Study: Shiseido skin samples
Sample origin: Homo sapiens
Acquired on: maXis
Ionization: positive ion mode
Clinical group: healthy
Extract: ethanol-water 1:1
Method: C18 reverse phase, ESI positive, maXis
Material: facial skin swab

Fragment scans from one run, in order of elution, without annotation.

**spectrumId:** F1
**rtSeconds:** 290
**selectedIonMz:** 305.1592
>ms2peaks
227.0688 / 5%; 246.1364 / 4%; 251.0808 / 5%; 263.0690 / 2%; 267.1714 / 1%;
276.9127 / 6%; 281.1042 / 6%; 284.1281 / 1%; 285.1000 / 5%; 286.1317 / 3%;
286.9260 / 5%; 288.9751 / 3%; 294.6838 / 5%; 303.1940 / 5%; 305.1569 / 100%
//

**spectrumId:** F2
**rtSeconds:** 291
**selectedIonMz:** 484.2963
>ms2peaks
89.0805 / 2%; 103.0758 / 13%; 117.0898 / 8%; 133.0850 / 4%; 151.0710 / 3%;
165.0974 / 3%; 199.1161 / 3%; 259.1588 / 3%; 262.9187 / 3%; 268.0821 / 3%;
274.8885 / 2%; 282.1687 / 3%; 285.1784 / 3%; 301.1647 / 2%; 332.8660 / 3%;
388.7761 / 3%; 417.2475 / 3%; 423.2691 / 2%; 446.8657 / 6%; 448.7520 / 3%;
460.1440 / 2%; 464.8793 / 4%; 481.2799 / 8%; 481.7863 / 8%; 481.8240 / 2%;
482.3017 / 6%; 482.7926 / 2%; 484.2946 / 100%
//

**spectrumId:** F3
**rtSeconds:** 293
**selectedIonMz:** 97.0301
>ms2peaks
90.5246 / 100%
//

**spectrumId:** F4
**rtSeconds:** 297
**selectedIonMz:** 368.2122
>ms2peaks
106.0875 / 5%; 186.0428 / 100%; 187.0446 / 6%; 188.0392 / 3%; 226.2167 / 56%;
227.2212 / 7%; 230.1156 / 1%; 288.2535 / 45%; 289.2566 / 6%; 290.2592 / 1%;
308.1168 / 1%; 366.2759 / 3%; 368.2096 / 88%
//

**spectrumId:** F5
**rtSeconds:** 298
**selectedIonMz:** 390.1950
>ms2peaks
156.0781 / 6%; 156.1055 / 6%; 201.0016 / 7%; 209.2115 / 5%; 226.2149 / 18%;
252.1379 / 5%; 270.0369 / 5%; 272.9299 / 6%; 277.0972 / 5%; 290.9013 / 7%;
292.9074 / 7%; 305.1489 / 4%; 308.9181 / 9%; 310.2345 / 100%; 310.9047 / 7%;
311.2348 / 24%; 316.8484 / 6%; 325.1032 / 5%; 350.8743 / 13%; 354.8825 / 6%;
355.8913 / 6%; 357.2110 / 5%; 362.0382 / 5%; 371.0899 / 5%; 374.7767 / 8%;
378.0354 / 6%; 388.2264 / 4%; 388.3131 / 10%
//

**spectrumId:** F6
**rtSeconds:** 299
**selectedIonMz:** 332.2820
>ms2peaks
121.1231 / 5%; 134.9447 / 9%; 145.0491 / 10%; 150.1171 / 4%; 199.1740 / 7%;
201.1312 / 6%; 226.2156 / 100%; 226.2753 / 2%; 227.2180 / 19%; 228.2213 / 5%;
232.9338 / 9%; 248.9421 / 6%; 258.8996 / 7%; 262.2515 / 7%; 267.9547 / 5%;
270.1426 / 5%; 270.1784 / 6%; 276.1417 / 8%; 276.9129 / 13%; 285.2095 / 6%;
289.1871 / 7%; 294.2903 / 5%; 294.9008 / 4%; 295.9248 / 4%; 300.1282 / 4%;
305.1039 / 4%; 312.9298 / 8%; 316.2882 / 9%
//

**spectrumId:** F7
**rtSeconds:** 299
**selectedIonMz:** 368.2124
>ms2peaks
110.0720 / 26%; 135.1169 / 7%; 156.0776 / 34%; 165.0225 / 8%; 186.0435 / 32%;
196.0954 / 7%; 199.0700 / 9%; 226.2198 / 20%; 227.2088 / 9%; 238.1475 / 7%;
248.2067 / 7%; 248.9269 / 9%; 254.8856 / 7%; 261.1425 / 7%; 265.1476 / 7%;
282.8553 / 6%; 288.2142 / 9%; 288.2527 / 12%; 289.2756 / 9%; 290.8872 / 7%;
295.1022 / 7%; 304.8968 / 7%; 321.1191 / 10%; 332.8580 / 8%; 349.2466 / 15%;
360.8701 / 10%; 366.2739 / 100%; 368.2146 / 14%
//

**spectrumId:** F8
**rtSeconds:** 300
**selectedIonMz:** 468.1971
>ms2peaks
163.0290 / 3%; 252.1607 / 8%; 270.1732 / 8%; 271.1775 / 3%; 282.1735 / 8%;
283.1860 / 2%; 288.1852 / 11%; 300.1808 / 13%; 301.1843 / 4%; 306.2024 / 2%;
318.1961 / 3%; 326.2014 / 3%; 344.2124 / 6%; 345.2218 / 2%; 362.2188 / 3%;
370.2249 / 5%; 371.2331 / 2%; 386.2079 / 3%; 388.2363 / 27%; 389.2445 / 4%;
406.2436 / 2%; 432.2274 / 2%; 450.1823 / 100%; 450.4183 / 3%; 450.4460 / 2%;
451.1845 / 20%; 452.1794 / 7%; 468.1931 / 67%
//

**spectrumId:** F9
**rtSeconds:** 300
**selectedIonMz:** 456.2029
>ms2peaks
194.0772 / 1%; 194.1422 / 7%; 226.2168 / 100%; 227.2199 / 14%; 228.2232 / 3%;
256.1587 / 2%; 286.1588 / 1%; 290.2201 / 2%; 304.1726 / 1%; 304.1956 / 1%;
336.2457 / 3%; 352.2385 / 1%; 359.8708 / 1%; 374.2450 / 3%; 376.2458 / 5%;
376.3045 / 76%; 377.2460 / 1%; 377.3078 / 16%; 378.3188 / 2%; 411.2463 / 1%;
441.6763 / 1%; 454.1743 / 7%; 456.1991 / 60%
//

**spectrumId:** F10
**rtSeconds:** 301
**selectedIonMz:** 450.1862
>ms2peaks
133.0880 / 9%; 145.0728 / 7%; 159.0733 / 6%; 192.1310 / 6%; 203.0580 / 9%;
235.1270 / 9%; 247.0857 / 8%; 252.1649 / 7%; 270.1744 / 23%; 282.1669 / 11%;
288.1800 / 24%; 300.1876 / 15%; 302.1964 / 9%; 318.1965 / 13%; 326.2009 / 8%;
344.2119 / 18%; 362.2232 / 9%; 370.2281 / 10%; 387.7173 / 9%; 388.2370 / 45%;
389.2461 / 11%; 390.8393 / 6%; 395.7553 / 8%; 397.8161 / 7%; 414.8587 / 6%;
430.3147 / 7%; 447.8418 / 11%; 450.1875 / 100%
//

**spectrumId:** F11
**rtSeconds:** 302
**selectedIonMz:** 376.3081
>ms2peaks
157.0815 / 3%; 165.0080 / 4%; 165.1100 / 2%; 194.1362 / 4%; 194.9073 / 2%;
207.0551 / 3%; 221.0734 / 3%; 226.2181 / 100%; 227.2170 / 14%; 247.0921 / 2%;
248.1283 / 4%; 249.9395 / 2%; 250.8374 / 2%; 252.9224 / 4%; 279.1137 / 2%;
291.1122 / 3%; 302.9736 / 3%; 314.2466 / 4%; 320.8772 / 6%; 356.8887 / 4%;
357.0772 / 2%; 358.3049 / 2%; 360.2298 / 2%; 361.9943 / 1%; 376.3047 / 36%
//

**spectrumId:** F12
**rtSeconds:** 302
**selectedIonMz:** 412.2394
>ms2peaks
101.0600 / 9%; 103.0747 / 7%; 133.0822 / 9%; 150.1104 / 8%; 177.1200 / 11%;
192.9969 / 12%; 209.1346 / 15%; 212.1099 / 12%; 226.2154 / 65%; 227.2193 / 30%;
239.1226 / 11%; 277.1764 / 8%; 284.1905 / 14%; 292.8405 / 10%; 316.8513 / 9%;
317.1006 / 10%; 329.1432 / 10%; 332.2811 / 100%; 333.2832 / 15%; 360.0404 / 10%;
360.8614 / 10%; 366.8584 / 12%; 368.8764 / 8%; 372.8801 / 14%; 395.9756 / 7%;
410.2315 / 22%; 410.2794 / 8%; 410.6839 / 9%
//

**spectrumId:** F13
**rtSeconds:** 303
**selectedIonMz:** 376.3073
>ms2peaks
194.1431 / 4%; 194.9043 / 6%; 195.0938 / 6%; 202.1126 / 6%; 221.0661 / 11%;
226.2181 / 100%; 227.0587 / 4%; 227.2179 / 18%; 232.1133 / 5%; 239.9390 / 5%;
247.0893 / 4%; 273.1417 / 5%; 282.9088 / 9%; 289.1030 / 4%; 297.1748 / 6%;
302.1390 / 6%; 305.1299 / 4%; 309.9069 / 5%; 312.1587 / 5%; 328.1772 / 5%;
328.7014 / 4%; 342.8507 / 6%; 348.1953 / 4%; 350.3723 / 8%; 360.8743 / 4%;
363.1637 / 6%; 369.8777 / 6%; 376.3085 / 38%
//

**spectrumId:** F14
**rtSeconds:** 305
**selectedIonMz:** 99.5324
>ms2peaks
79.0179 / 100%; 87.0021 / 56%; 88.0223 / 85%; 97.0271 / 46%
//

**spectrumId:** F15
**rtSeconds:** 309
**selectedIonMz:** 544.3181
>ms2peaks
85.0680 / 4%; 117.0891 / 4%; 147.1045 / 6%; 202.1222 / 6%; 220.0786 / 5%;
226.2146 / 100%; 227.2124 / 11%; 247.0850 / 5%; 282.1963 / 4%; 282.9643 / 5%;
293.8670 / 4%; 299.9362 / 4%; 316.8407 / 4%; 362.8352 / 4%; 394.8217 / 4%;
398.8430 / 4%; 409.8476 / 4%; 435.9584 / 4%; 464.3587 / 87%; 465.3601 / 25%;
465.8485 / 4%; 481.6782 / 5%; 489.9853 / 5%; 498.2777 / 5%; 516.5153 / 4%;
530.4586 / 5%; 536.8387 / 6%; 541.3453 / 6%
//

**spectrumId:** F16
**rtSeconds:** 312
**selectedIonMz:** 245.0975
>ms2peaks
119.0848 / 10%; 135.0808 / 13%; 136.0831 / 7%; 155.0052 / 6%; 155.0563 / 12%;
161.0686 / 11%; 165.0181 / 6%; 178.0423 / 13%; 189.1489 / 2%; 193.1090 / 10%;
194.0909 / 7%; 202.1294 / 10%; 214.1462 / 7%; 214.2629 / 8%; 219.0890 / 4%;
227.0623 / 7%; 232.9269 / 10%; 236.0863 / 13%; 237.1095 / 6%; 239.9386 / 6%;
245.1006 / 100%
//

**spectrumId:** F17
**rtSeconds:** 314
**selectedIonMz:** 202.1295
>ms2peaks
97.1023 / 40%; 109.0997 / 30%; 141.9654 / 43%; 142.0224 / 34%; 144.0326 / 100%;
159.9641 / 9%; 160.0310 / 59%; 161.1442 / 7%; 162.0453 / 64%; 177.9957 / 15%;
181.0374 / 19%; 182.9520 / 48%; 182.9816 / 22%; 183.1728 / 25%; 191.9438 / 32%;
193.1202 / 62%; 194.8411 / 20%
//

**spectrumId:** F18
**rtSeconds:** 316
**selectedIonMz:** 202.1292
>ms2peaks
162.0615 / 33%; 164.9210 / 28%; 167.9173 / 23%; 182.1171 / 31%; 192.9395 / 28%;
193.9445 / 100%; 194.9888 / 19%
//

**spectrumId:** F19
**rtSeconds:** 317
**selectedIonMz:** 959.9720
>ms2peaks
199.1508 / 5%; 233.0674 / 7%; 279.1053 / 6%; 319.7481 / 5%; 322.9853 / 12%;
370.2487 / 5%; 371.0392 / 7%; 426.8239 / 6%; 458.1416 / 5%; 546.3104 / 6%;
610.5510 / 17%; 621.7552 / 5%; 623.1937 / 8%; 648.8718 / 7%; 670.7358 / 7%;
675.2242 / 12%; 692.9117 / 8%; 698.9921 / 7%; 705.4351 / 5%; 710.2294 / 4%;
712.1991 / 7%; 713.9305 / 7%; 717.1312 / 5%; 750.6940 / 7%; 777.6118 / 10%;
834.6726 / 7%; 957.9704 / 7%; 959.9656 / 100%
//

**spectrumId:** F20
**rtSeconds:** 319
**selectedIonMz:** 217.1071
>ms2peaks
95.0818 / 1%; 151.0108 / 4%; 157.0849 / 11%; 177.9205 / 5%; 192.9822 / 5%;
215.1264 / 4%; 217.1049 / 100%
//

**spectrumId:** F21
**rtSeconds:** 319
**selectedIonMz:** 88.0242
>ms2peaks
88.0240 / 100%
//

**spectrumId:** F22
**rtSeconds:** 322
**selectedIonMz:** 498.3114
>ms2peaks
101.0561 / 4%; 117.0928 / 7%; 134.0907 / 4%; 179.0746 / 5%; 191.1256 / 4%;
197.1537 / 5%; 212.9189 / 5%; 219.1024 / 5%; 251.1857 / 5%; 281.1949 / 4%;
304.1460 / 5%; 306.8224 / 5%; 344.8348 / 5%; 356.1760 / 6%; 377.2054 / 5%;
393.1430 / 5%; 418.2654 / 5%; 452.4277 / 5%; 452.8320 / 6%; 457.3205 / 5%;
457.8702 / 5%; 461.2634 / 5%; 479.3286 / 5%; 481.0815 / 4%; 495.2995 / 18%;
496.7921 / 7%; 498.3116 / 100%
//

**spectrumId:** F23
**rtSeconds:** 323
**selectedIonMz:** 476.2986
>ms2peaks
83.0849 / 6%; 89.0623 / 6%; 103.0734 / 10%; 117.1133 / 6%; 132.1087 / 7%;
133.0852 / 10%; 147.1003 / 5%; 161.1212 / 10%; 165.1023 / 8%; 177.1119 / 13%;
213.1068 / 10%; 242.8877 / 5%; 285.1726 / 5%; 308.2923 / 5%; 317.8808 / 7%;
329.2836 / 7%; 361.2047 / 6%; 388.9893 / 7%; 397.8755 / 7%; 406.8512 / 6%;
438.2473 / 6%; 443.0258 / 5%; 465.5110 / 6%; 466.8166 / 6%; 473.8178 / 10%;
474.2971 / 7%; 474.3205 / 6%; 476.2940 / 100%
//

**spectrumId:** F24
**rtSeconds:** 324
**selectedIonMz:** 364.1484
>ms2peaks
85.1015 / 19%; 154.9359 / 21%; 159.0246 / 16%; 163.0437 / 15%; 172.9413 / 57%;
178.9598 / 25%; 190.9517 / 43%; 196.9829 / 16%; 198.9026 / 14%; 202.1718 / 15%;
208.9684 / 15%; 210.8907 / 48%; 290.8423 / 28%; 297.1665 / 17%; 308.8544 / 19%;
323.1209 / 21%; 338.9264 / 21%; 341.1312 / 100%; 342.1813 / 14%; 344.8806 / 21%;
345.1264 / 19%; 346.8916 / 17%; 348.8493 / 15%; 359.1409 / 77%; 359.1807 / 21%;
360.1515 / 31%; 360.8487 / 17%; 364.1450 / 38%
//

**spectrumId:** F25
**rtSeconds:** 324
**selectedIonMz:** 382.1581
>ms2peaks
86.1061 / 9%; 136.9266 / 18%; 154.9317 / 23%; 172.9413 / 13%; 190.9583 / 10%;
196.9750 / 10%; 198.9494 / 9%; 208.9655 / 16%; 275.1529 / 9%; 290.8524 / 10%;
291.0762 / 9%; 305.1108 / 14%; 323.1125 / 9%; 328.8809 / 8%; 335.2068 / 9%;
341.1328 / 100%; 342.1318 / 14%; 344.8810 / 10%; 359.1397 / 69%; 359.4041 / 8%;
360.1491 / 11%; 361.8532 / 9%; 363.1432 / 11%; 364.1480 / 29%; 366.1548 / 15%;
377.1542 / 46%; 378.1514 / 13%; 382.1635 / 26%
//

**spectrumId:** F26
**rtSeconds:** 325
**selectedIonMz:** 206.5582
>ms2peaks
105.0351 / 100%; 113.9848 / 13%; 154.0822 / 4%; 160.9910 / 18%; 170.9635 / 15%;
179.0056 / 22%; 188.9666 / 34%; 189.9705 / 18%; 189.9961 / 52%; 190.9780 / 21%;
195.0458 / 18%; 197.0179 / 27%; 205.0068 / 32%
//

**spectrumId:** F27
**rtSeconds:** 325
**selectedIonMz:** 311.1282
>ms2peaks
97.1039 / 6%; 136.0597 / 6%; 142.9415 / 14%; 197.0490 / 4%; 220.8722 / 4%;
221.9233 / 7%; 223.9318 / 4%; 225.0280 / 6%; 227.0693 / 8%; 241.1085 / 8%;
248.9361 / 5%; 252.8661 / 6%; 253.9007 / 5%; 261.1062 / 6%; 268.0874 / 4%;
268.2666 / 5%; 269.9651 / 6%; 274.8915 / 7%; 292.8983 / 9%; 292.9325 / 4%;
293.2358 / 4%; 296.2932 / 4%; 297.1264 / 6%; 299.9177 / 5%; 300.9206 / 4%;
308.1349 / 4%; 309.2346 / 5%; 311.1262 / 100%
//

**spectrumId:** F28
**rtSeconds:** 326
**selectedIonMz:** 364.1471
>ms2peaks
93.0729 / 19%; 172.9443 / 15%; 190.9526 / 88%; 191.9567 / 13%; 192.8814 / 13%;
196.9748 / 13%; 203.9223 / 21%; 230.9294 / 14%; 241.8059 / 16%; 243.1628 / 14%;
261.1746 / 19%; 279.9352 / 26%; 294.8671 / 15%; 298.8842 / 18%; 305.1059 / 19%;
323.1135 / 24%; 326.8687 / 15%; 328.9106 / 17%; 336.2208 / 16%; 341.1278 / 100%;
342.1327 / 20%; 343.1660 / 15%; 344.8814 / 21%; 345.1338 / 20%; 345.8811 / 13%;
349.2815 / 13%; 359.1367 / 92%; 361.1446 / 20%
//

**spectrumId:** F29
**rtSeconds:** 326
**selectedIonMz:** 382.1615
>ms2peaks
119.0621 / 11%; 131.9762 / 16%; 136.9222 / 16%; 154.9330 / 15%; 172.9444 / 19%;
175.1060 / 10%; 190.9522 / 31%; 210.0708 / 17%; 211.9286 / 11%; 212.9361 / 13%;
225.1530 / 12%; 305.1086 / 29%; 323.1174 / 26%; 324.1221 / 12%; 330.8740 / 10%;
341.1335 / 31%; 342.1361 / 16%; 342.3998 / 12%; 359.1411 / 100%; 359.3317 / 13%;
360.1416 / 10%; 363.0474 / 10%; 364.1437 / 31%; 372.0215 / 11%; 376.8929 / 11%;
377.1514 / 29%; 380.2207 / 12%; 380.2793 / 15%
//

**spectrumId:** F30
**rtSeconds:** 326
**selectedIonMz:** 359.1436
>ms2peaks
136.9232 / 8%; 154.9333 / 11%; 172.9442 / 19%; 190.9568 / 18%; 208.9646 / 5%;
214.0498 / 4%; 245.8775 / 3%; 254.8881 / 4%; 262.9175 / 3%; 263.9161 / 3%;
270.9051 / 4%; 271.0842 / 3%; 272.8453 / 3%; 298.0990 / 4%; 299.2011 / 5%;
305.1109 / 5%; 310.8303 / 3%; 312.8499 / 4%; 319.0603 / 4%; 323.1223 / 16%;
323.2024 / 3%; 325.1139 / 6%; 341.0678 / 4%; 341.1299 / 100%; 341.2051 / 3%;
342.1332 / 20%; 354.7857 / 3%; 359.1414 / 64%
//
